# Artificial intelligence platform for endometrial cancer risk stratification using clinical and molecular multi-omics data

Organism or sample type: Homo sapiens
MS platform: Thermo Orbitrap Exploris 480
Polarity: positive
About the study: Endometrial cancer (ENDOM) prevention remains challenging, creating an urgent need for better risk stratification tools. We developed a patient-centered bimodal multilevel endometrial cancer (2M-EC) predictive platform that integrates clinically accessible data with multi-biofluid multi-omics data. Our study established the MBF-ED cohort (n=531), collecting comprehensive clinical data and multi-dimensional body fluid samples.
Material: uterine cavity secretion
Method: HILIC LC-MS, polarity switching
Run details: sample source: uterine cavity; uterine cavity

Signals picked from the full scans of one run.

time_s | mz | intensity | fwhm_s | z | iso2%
4 | 83.060 | 5.0e5 | 7 | - | -
10 | 83.060 | 5.2e5 | 16 | - | -
21 | 668.074 | 2.5e6 | 3 | 1 | 14
21 | 666.057 | 1.5e6 | 3 | 1 | -
21 | 99.055 | 6.7e5 | 9 | - | -
22 | 437.116 | 4.0e6 | 3 | 1 | 3
22 | 436.109 | 2.5e6 | 3 | - | -
22 | 694.137 | 1.1e6 | 3 | 1 | -
22 | 429.373 | 9.3e5 | 3 | - | -
22 | 459.098 | 4.1e5 | 3 | - | -
23 | 520.433 | 1.2e6 | 2 | 1 | -
23 | 548.428 | 1.1e6 | 2 | 1 | -
23 | 232.986 | 9.0e5 | 2 | - | -
23 | 248.960 | 6.5e5 | 2 | - | -
23 | 245.038 | 6.1e5 | 2 | - | -
23 | 646.395 | 5.5e5 | 2 | - | -
23 | 203.001 | 5.4e5 | 3 | - | -
23 | 264.934 | 4.4e5 | 2 | - | -
23 | 520.355 | 3.1e6 | 2 | 1 | -
23 | 548.386 | 1.1e6 | 2 | - | -
23 | 335.200 | 9.6e5 | 2 | - | -
23 | 369.351 | 8.5e5 | 3 | 1 | -
23 | 255.065 | 7.1e5 | 3 | - | -
23 | 406.233 | 5.9e5 | 2 | 1 | -
24 | 419.234 | 3.0e6 | 3 | 1 | -
24 | 363.172 | 2.6e6 | 3 | 1 | -
24 | 217.017 | 2.0e6 | 3 | 1 | -
24 | 137.060 | 1.2e6 | 3 | - | -
24 | 251.047 | 1.2e6 | 3 | - | -
24 | 307.109 | 8.5e5 | 3 | - | -
24 | 492.323 | 6.9e5 | 3 | 1 | -
25 | 742.727 | 3.2e6 | 2 | - | -
25 | 887.666 | 2.9e6 | 2 | - | -
25 | 452.850 | 1.6e6 | 2 | - | -
25 | 162.973 | 1.0e6 | 2 | - | -
25 | 597.789 | 9.2e5 | 2 | - | -
25 | 307.912 | 7.1e5 | 2 | - | -
25 | 300.005 | 4.4e5 | 3 | - | -
25 | 179.999 | 4.0e5 | 2 | - | -
25 | 134.060 | 3.3e6 | 3 | 1 | -
25 | 319.284 | 7.7e5 | 4 | 1 | -
25 | 204.831 | 5.6e5 | 5 | - | -
25 | 103.131 | 5.4e5 | 26 | - | -
25 | 215.978 | 5.0e5 | 2 | - | -
25 | 391.342 | 4.4e5 | 3 | - | -
26 | 253.195 | 5.6e5 | 3 | - | -
26 | 380.337 | 4.6e5 | 3 | - | -
26 | 271.206 | 4.3e5 | 3 | - | -
27 | 424.363 | 6.7e5 | 3 | - | -
27 | 651.534 | 3.8e5 | 3 | - | -
27 | 139.988 | 8.6e5 | 3 | - | -
28 | 573.490 | 1.6e6 | 3 | - | -
28 | 468.389 | 8.0e5 | 2 | - | -
29 | 73.941 | 3.5e6 | 3 | - | -
29 | 251.047 | 3.3e6 | 3 | - | -
29 | 429.088 | 2.9e6 | 3 | 1 | -
29 | 78.724 | 2.9e6 | 3 | - | -
29 | 647.459 | 2.8e6 | 3 | - | -
29 | 521.381 | 2.4e6 | 3 | - | -
29 | 758.220 | 2.0e6 | 3 | - | -
29 | 536.165 | 1.9e6 | 2 | - | -
29 | 764.573 | 1.8e6 | 3 | - | -
29 | 549.412 | 1.7e6 | 3 | - | -
29 | 81.839 | 1.6e6 | 3 | - | -
29 | 537.355 | 1.5e6 | 3 | - | -
29 | 890.459 | 1.4e6 | 3 | - | -
29 | 308.026 | 1.4e6 | 3 | - | -
29 | 889.456 | 1.3e6 | 3 | - | -
29 | 359.028 | 1.3e6 | 3 | - | -
29 | 78.835 | 1.3e6 | 3 | - | -
29 | 165.865 | 1.1e6 | 3 | - | -
29 | 599.503 | 9.7e5 | 3 | - | -
29 | 371.101 | 4.4e6 | 3 | 1 | -
29 | 383.140 | 4.0e6 | 3 | - | -
29 | 698.499 | 3.7e6 | 3 | 1 | -
29 | 442.354 | 3.7e6 | 3 | 1 | -
29 | 513.349 | 3.6e6 | 3 | - | -
29 | 473.281 | 3.2e6 | 3 | - | -
29 | 299.062 | 3.1e6 | 3 | - | -
29 | 679.448 | 3.1e6 | 3 | - | -
29 | 716.639 | 3.0e6 | 3 | - | -
29 | 688.608 | 2.5e6 | 3 | - | -
29 | 223.064 | 2.3e6 | 3 | - | -
29 | 463.447 | 2.3e6 | 3 | - | -
29 | 670.467 | 2.1e6 | 3 | - | -
29 | 726.530 | 1.9e6 | 3 | - | -
29 | 503.107 | 1.7e6 | 3 | - | -
29 | 541.380 | 1.6e6 | 3 | - | -
29 | 617.513 | 1.4e6 | 3 | - | -
29 | 615.498 | 1.4e6 | 3 | - | -
29 | 623.385 | 1.3e6 | 3 | - | -
29 | 647.422 | 1.3e6 | 3 | - | -
29 | 520.433 | 1.3e6 | 3 | - | -
29 | 445.120 | 1.2e6 | 3 | - | -
29 | 313.274 | 9.8e5 | 3 | - | -
30 | 423.381 | 4.8e6 | 3 | - | -
30 | 760.665 | 4.3e6 | 3 | - | -
30 | 402.373 | 3.6e6 | 3 | - | -
30 | 368.388 | 3.2e6 | 3 | - | -
30 | 491.443 | 2.9e6 | 3 | - | -
30 | 383.331 | 2.4e6 | 3 | - | -
30 | 447.383 | 2.0e6 | 3 | - | -
30 | 248.059 | 1.7e6 | 3 | - | -
30 | 479.444 | 1.6e6 | 3 | - | -
30 | 259.170 | 1.5e6 | 3 | - | -
30 | 227.201 | 1.2e6 | 3 | - | -
30 | 165.091 | 1.1e6 | 3 | - | -
30 | 339.289 | 8.9e5 | 3 | - | -
31 | 776.661 | 5.0e6 | 3 | - | -
31 | 286.253 | 4.5e6 | 3 | - | -
31 | 804.693 | 3.8e6 | 3 | - | -
31 | 256.264 | 2.8e6 | 4 | - | -
31 | 107.070 | 4.2e6 | 3 | - | -
31 | 892.744 | 3.8e6 | 3 | - | -
31 | 466.375 | 3.6e6 | 5 | - | -
32 | 540.410 | 4.0e6 | 3 | - | -
35 | 254.248 | 4.9e6 | 6 | - | -
36 | 329.305 | 4.7e6 | 9 | - | -
48 | 514.422 | 3.6e6 | 7 | - | -
48 | 517.371 | 3.2e6 | 8 | - | -
48 | 721.507 | 3.0e6 | 3 | - | -
49 | 452.394 | 4.6e6 | 10 | - | -
49 | 433.332 | 3.5e6 | 9 | - | -
49 | 79.617 | 2.7e6 | 3 | - | -
50 | 435.368 | 3.6e6 | 7 | - | -
50 | 677.482 | 2.4e6 | 5 | - | -
50 | 408.368 | 1.5e6 | 6 | - | -
51 | 333.251 | 4.8e6 | 5 | - | -
51 | 717.520 | 1.5e6 | 4 | - | -
51 | 434.320 | 2.0e6 | 3 | - | -
51 | 831.605 | 1.7e6 | 5 | - | -
51 | 313.275 | 1.7e6 | 7 | - | -
53 | 86.398 | 3.8e6 | 4 | - | -
53 | 319.284 | 2.7e6 | 12 | - | -
53 | 73.496 | 2.2e6 | 4 | - | -
53 | 479.836 | 1.8e6 | 5 | - | -
53 | 137.071 | 1.2e6 | 6 | - | -
54 | 652.947 | 3.1e6 | 3 | - | -
54 | 500.876 | 2.4e6 | 7 | - | -
54 | 592.362 | 2.3e6 | 8 | - | -
54 | 364.314 | 1.8e6 | 13 | - | -
54 | 875.631 | 1.8e6 | 5 | - | -
54 | 99.185 | 1.7e6 | 7 | - | -
54 | 425.321 | 1.7e6 | 5 | - | -
54 | 454.808 | 1.6e6 | 6 | - | -
54 | 257.248 | 1.6e6 | 6 | - | -
54 | 411.806 | 1.5e6 | 5 | - | -
55 | 469.848 | 3.5e6 | 8 | - | -
55 | 335.200 | 2.6e6 | 5 | - | -
55 | 221.138 | 2.4e6 | 11 | - | -
55 | 565.363 | 2.0e6 | 7 | - | -
55 | 454.850 | 1.6e6 | 4 | - | -
55 | 492.363 | 1.6e6 | 6 | - | -
55 | 104.076 | 1.2e6 | 7 | - | -
55 | 290.269 | 3.7e6 | 3 | - | -
55 | 151.096 | 2.6e6 | 11 | - | -
55 | 348.722 | 2.1e6 | 4 | - | -
55 | 931.585 | 2.0e6 | 6 | - | -
55 | 130.065 | 1.6e6 | 11 | - | -
56 | 358.277 | 4.0e6 | 4 | - | -
56 | 384.235 | 2.8e6 | 7 | - | -
56 | 636.388 | 1.7e6 | 9 | - | -
56 | 463.867 | 1.6e6 | 5 | - | -
56 | 470.396 | 8.4e5 | 5 | - | -
57 | 523.862 | 4.5e6 | 4 | 2 | -
57 | 330.246 | 4.3e6 | 3 | - | -
57 | 891.625 | 3.5e6 | 9 | - | -
57 | 546.376 | 3.1e6 | 5 | 2 | -
57 | 105.965 | 2.2e6 | 5 | - | -
57 | 465.294 | 2.1e6 | 5 | - | -
57 | 935.651 | 1.8e6 | 3 | - | -
57 | 265.165 | 1.6e6 | 6 | - | -
57 | 504.308 | 1.3e6 | 4 | - | -
57 | 414.761 | 3.8e6 | 4 | - | -
57 | 105.854 | 3.7e6 | 6 | - | -
57 | 316.231 | 3.6e6 | 5 | - | -
57 | 275.049 | 2.9e6 | 4 | - | -
57 | 284.179 | 2.3e6 | 8 | - | -
58 | 1001.656 | 4.7e6 | 7 | 1 | -
58 | 1061.658 | 4.4e6 | 6 | 1 | -
58 | 110.746 | 3.0e6 | 5 | - | -
58 | 330.337 | 2.9e6 | 6 | - | -
58 | 545.875 | 2.8e6 | 5 | 1 | -
58 | 723.436 | 2.7e6 | 7 | - | -
58 | 313.745 | 1.2e6 | 4 | - | -
59 | 218.212 | 4.7e6 | 3 | - | -
59 | 436.775 | 3.6e6 | 5 | - | -
59 | 173.078 | 3.3e6 | 8 | - | -
59 | 406.249 | 2.5e6 | 7 | - | -
59 | 567.888 | 2.3e6 | 5 | 2 | -
59 | 545.328 | 2.2e6 | 5 | - | -
59 | 321.131 | 2.1e6 | 14 | - | -
59 | 512.355 | 2.1e6 | 6 | - | -
59 | 146.060 | 1.3e6 | 53 | - | -
59 | 647.503 | 1.1e6 | 7 | - | -
59 | 562.362 | 4.9e6 | 7 | - | -
59 | 828.515 | 4.9e6 | 9 | 1 | -
59 | 1045.681 | 3.4e6 | 5 | - | -
59 | 550.311 | 2.0e6 | 6 | - | -
59 | 279.232 | 1.5e6 | 7 | - | -
